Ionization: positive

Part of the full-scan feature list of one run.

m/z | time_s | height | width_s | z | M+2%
158.963 | 13 | 8.3e1 | 10 | - | -
158.963 | 27 | 7.9e1 | 29 | - | -
638.832 | 42 | 1.3e2 | 4 | - | -
231.921 | 42 | 1.0e2 | 4 | - | -
110.004 | 43 | 7.7e2 | 3 | - | -
223.983 | 43 | 4.7e2 | 5 | - | -
640.837 | 43 | 1.9e2 | 3 | - | -
255.934 | 43 | 1.6e2 | 4 | - | -
225.981 | 43 | 1.6e2 | 4 | - | -
641.831 | 43 | 1.5e2 | 3 | - | -
670.791 | 43 | 1.4e2 | 3 | - | -
128.024 | 43 | 1.3e2 | 5 | - | -
299.890 | 43 | 1.0e2 | 4 | - | -
415.856 | 43 | 9.3e1 | 2 | - | -
256.935 | 43 | 6.9e1 | 4 | - | -
182.960 | 43 | 3.3e2 | 4 | - | -
111.013 | 43 | 3.1e2 | 4 | - | -
112.010 | 43 | 3.0e2 | 4 | 1 | -
254.935 | 43 | 2.4e2 | 4 | - | -
213.911 | 43 | 2.4e2 | 4 | - | -
214.909 | 43 | 1.9e2 | 3 | - | -
671.788 | 43 | 1.5e2 | 3 | - | -
413.862 | 43 | 1.4e2 | 4 | - | -
224.988 | 43 | 1.4e2 | 4 | - | -
184.960 | 43 | 1.3e2 | 3 | - | -
151.038 | 43 | 1.2e2 | 5 | - | -
382.909 | 43 | 1.2e2 | 3 | - | -
183.961 | 43 | 1.2e2 | 4 | - | -
268.941 | 43 | 1.2e2 | 5 | - | -
642.819 | 43 | 1.1e2 | 4 | 1 | -
299.887 | 43 | 9.0e1 | 5 | - | -
201.971 | 43 | 8.4e1 | 4 | - | -
526.865 | 43 | 6.1e1 | 2 | - | -
200.972 | 44 | 2.7e2 | 4 | - | -
140.964 | 44 | 2.6e2 | 4 | - | -
114.993 | 44 | 1.5e2 | 5 | 1 | -
112.973 | 44 | 1.1e2 | 4 | - | -
701.745 | 44 | 5.8e1 | 3 | - | -
113.970 | 44 | 6.5e1 | 20 | - | -
320.853 | 46 | 8.0e2 | 2 | - | -
510.754 | 46 | 1.1e2 | 3 | - | -
528.721 | 47 | 2.0e2 | 3 | - | -
594.707 | 47 | 6.0e1 | 2 | - | -
526.723 | 47 | 4.1e2 | 3 | - | -
460.742 | 47 | 3.9e2 | 3 | - | -
274.864 | 47 | 3.7e2 | 3 | - | -
442.771 | 47 | 3.1e2 | 3 | - | -
718.562 | 47 | 1.6e2 | 2 | - | -
800.520 | 47 | 1.5e2 | 4 | - | -
778.585 | 47 | 1.2e2 | 3 | - | -
948.478 | 47 | 9.7e1 | 3 | - | -
780.578 | 47 | 9.6e1 | 2 | - | -
612.679 | 47 | 8.7e1 | 3 | - | -
696.625 | 47 | 8.7e1 | 3 | - | -
290.834 | 48 | 2.9e3 | 4 | - | -
206.876 | 48 | 1.7e3 | 3 | - | -
542.694 | 48 | 1.1e3 | 3 | - | -
122.925 | 48 | 1.1e3 | 3 | - | -
292.836 | 48 | 1.1e3 | 3 | - | -
458.742 | 48 | 8.8e2 | 3 | - | -
544.694 | 48 | 6.1e2 | 3 | - | -
208.881 | 48 | 5.9e2 | 4 | - | -
124.926 | 48 | 2.2e2 | 3 | - | -
464.703 | 48 | 1.8e2 | 2 | - | -
710.604 | 48 | 1.7e2 | 2 | - | -
794.551 | 48 | 1.6e2 | 3 | - | -
294.835 | 48 | 1.4e2 | 4 | - | -
618.628 | 48 | 8.9e1 | 3 | - | -
970.427 | 48 | 8.4e1 | 2 | - | -
376.790 | 48 | 7.6e1 | 2 | - | -
1136.334 | 48 | 7.4e1 | 2 | - | -
214.844 | 48 | 1.0e2 | 4 | - | -
208.970 | 49 | 6.1e2 | 2 | - | -
112.901 | 49 | 5.6e2 | 2 | - | -
204.866 | 50 | 1.9e2 | 2 | - | -
222.027 | 50 | 1.4e2 | 2 | - | -
175.119 | 50 | 1.3e2 | 3 | - | -
296.055 | 50 | 8.6e1 | 3 | - | -
185.032 | 50 | 3.9e2 | 3 | - | -
105.115 | 50 | 7.4e1 | 3 | - | -
130.050 | 51 | 4.4e2 | 4 | 1 | -
174.892 | 51 | 1.3e2 | 6 | - | -
258.101 | 51 | 1.2e2 | 3 | - | -
102.060 | 51 | 1.1e2 | 3 | - | -
148.059 | 52 | 4.5e2 | 3 | 1 | -
147.077 | 52 | 3.3e2 | 4 | - | -
215.015 | 52 | 2.0e2 | 3 | - | -
252.969 | 52 | 9.6e1 | 4 | - | -
219.022 | 53 | 2.0e2 | 5 | - | -
455.089 | 54 | 6.8e2 | 3 | - | -
138.055 | 54 | 4.1e2 | 3 | - | -
293.050 | 55 | 9.2e2 | 3 | 1 | -
307.034 | 55 | 1.9e2 | 2 | - | -
263.008 | 55 | 4.5e2 | 8 | - | -
116.072 | 55 | 4.2e2 | 2 | - | -
161.092 | 55 | 9.0e1 | 4 | - | -
543.096 | 56 | 9.1e2 | 3 | 1 | 14
365.086 | 56 | 5.3e2 | 4 | - | -
276.109 | 56 | 5.0e2 | 3 | - | -
348.055 | 56 | 4.2e2 | 3 | - | -
